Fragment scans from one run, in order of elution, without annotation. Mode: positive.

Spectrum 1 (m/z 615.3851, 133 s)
89.059 98
116.971 60
195.036 999
337.237 74
415.261 437
416.249 141
416.275 57
421.257 57
451.222 118
474.279 121
532.331 96
555.102 65
555.256 98
555.318 65
579.369 67
580.506 100
580.521 67
597.426 102
598.466 68

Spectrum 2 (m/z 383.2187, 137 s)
59.063 93
83.050 76
119.086 999
133.064 45
151.158 48
159.017 50
195.045 96
201.135 202
245.229 46
283.148 66
301.211 304
301.232 102
323.173 71
365.324 132

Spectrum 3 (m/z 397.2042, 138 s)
119.086 678
133.061 54
135.080 90
149.022 234
150.031 139
198.121 117
199.111 102
207.095 134
211.111 45
263.129 101
263.140 84
295.197 336
296.201 999
297.202 54
313.199 55
313.213 147
314.198 110
315.161 55
315.171 55
337.218 76
355.216 78
356.186 49
356.226 156
378.884 60
380.210 414
380.336 131

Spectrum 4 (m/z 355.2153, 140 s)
295.196 999
313.204 234
355.217 92

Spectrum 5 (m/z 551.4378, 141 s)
59.063 55
119.087 155
120.090 66
237.164 82
238.167 53
295.195 999
313.207 220
491.231 72
534.292 592
551.432 814

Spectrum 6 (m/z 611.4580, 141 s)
295.196 999
313.206 311
355.221 99
551.434 779
558.455 61
569.448 47
576.463 88
594.479 88
611.449 219

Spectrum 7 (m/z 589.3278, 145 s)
59.063 130
531.274 10
587.436 6
589.326 999

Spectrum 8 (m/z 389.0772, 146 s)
116.968 262
134.979 48
195.036 999
371.053 211

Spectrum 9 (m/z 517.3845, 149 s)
195.035 97
237.146 137
239.165 53
301.213 18
303.229 62
457.176 7
459.280 44
459.297 22
515.702 31
517.385 999

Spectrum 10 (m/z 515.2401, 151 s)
146.872 32
148.889 44
199.175 35
217.021 18
232.984 264
250.998 62
265.178 15
269.001 20
321.203 72
339.217 11
513.576 28
515.236 999

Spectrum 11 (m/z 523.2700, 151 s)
59.063 151
59.075 28
95.086 36
121.104 20
184.075 137
235.153 28
281.251 31
322.209 33
403.220 481
463.220 119
463.304 59
469.414 139
487.432 41
505.356 124
505.408 41
505.421 224
506.365 124
523.275 999

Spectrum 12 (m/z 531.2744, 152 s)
104.109 44
119.085 438
133.065 66
263.126 53
279.110 37
342.295 112
348.327 92
397.194 88
411.174 56
428.297 34
471.298 71
471.317 81
472.279 36
472.310 770
531.270 999

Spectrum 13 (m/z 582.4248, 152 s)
184.073 113
506.360 69
524.370 999
582.420 102

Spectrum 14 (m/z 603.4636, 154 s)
321.211 999
339.221 180
603.465 671

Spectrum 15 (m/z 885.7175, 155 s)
321.211 431
339.222 93
603.466 999
885.724 254

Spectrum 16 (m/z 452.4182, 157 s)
89.061 148
133.086 245
177.113 61
239.149 999
435.368 413

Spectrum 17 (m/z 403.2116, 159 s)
59.062 5
59.069 5
217.022 93
238.990 32
297.013 72
343.200 45
361.182 40
403.210 999

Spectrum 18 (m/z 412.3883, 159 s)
59.063 435
100.113 97
115.074 52
133.068 42
217.017 410
218.022 501
232.982 138
293.016 41
293.993 41
327.230 65
352.046 68
353.263 91
395.388 180
412.389 999

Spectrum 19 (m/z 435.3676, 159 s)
89.063 102
104.994 57
133.089 151
239.150 371
314.984 166
353.267 105
435.364 999

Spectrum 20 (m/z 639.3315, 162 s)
338.029 40
394.089 43
526.184 108
527.182 213
582.242 225
583.246 999

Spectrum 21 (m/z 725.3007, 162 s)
88.077 118
116.967 56
195.036 999
531.256 63
581.249 105
582.245 55
637.305 442
638.306 52
659.292 110
686.801 72
695.305 118
725.298 478

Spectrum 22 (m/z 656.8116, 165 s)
526.187 48
527.187 103
581.241 134
582.243 107
583.248 443
637.303 314
639.309 999
640.314 106
656.807 85

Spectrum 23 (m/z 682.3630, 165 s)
525.177 25
581.238 103
637.302 205
682.361 999

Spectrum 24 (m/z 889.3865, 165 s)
59.063 69
195.035 277
253.088 999
695.354 327
889.383 273

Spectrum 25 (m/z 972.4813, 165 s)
581.239 160
637.305 999
654.327 287
972.477 220

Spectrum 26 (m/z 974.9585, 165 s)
581.242 202
637.302 999
638.312 53
639.315 63
641.330 46
654.325 155
659.286 887
966.436 42
974.963 524

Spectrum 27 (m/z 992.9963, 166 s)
525.178 41
581.238 135
637.304 999
654.325 201
659.276 53
660.274 87
661.297 107
662.285 145
695.353 706
696.361 47
992.988 61

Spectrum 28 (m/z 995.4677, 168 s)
353.268 532
637.297 433
639.309 130
655.335 44
659.281 999
659.305 125
664.778 177
665.463 177
675.254 223
695.332 151
695.352 513
829.929 99

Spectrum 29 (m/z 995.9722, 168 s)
369.235 120
638.314 158
659.278 999
660.288 375
665.271 161
665.423 108
675.267 108
695.353 678
695.384 55
935.621 191
995.964 263

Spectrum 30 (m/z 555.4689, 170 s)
59.064 155
59.075 20
223.072 15
266.997 8
267.999 50
281.054 65
282.057 26
285.014 26
355.065 68
356.071 39
371.084 30
371.097 15
372.095 79
372.113 64
377.201 20
377.213 30
420.204 32
451.223 49
451.258 101
495.259 46
497.275 201
555.473 999

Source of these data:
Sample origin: Homo sapiens
Method: positive mode QTOF
Material: fasted plasma
Clinical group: bipolar disorder (type I)
Title: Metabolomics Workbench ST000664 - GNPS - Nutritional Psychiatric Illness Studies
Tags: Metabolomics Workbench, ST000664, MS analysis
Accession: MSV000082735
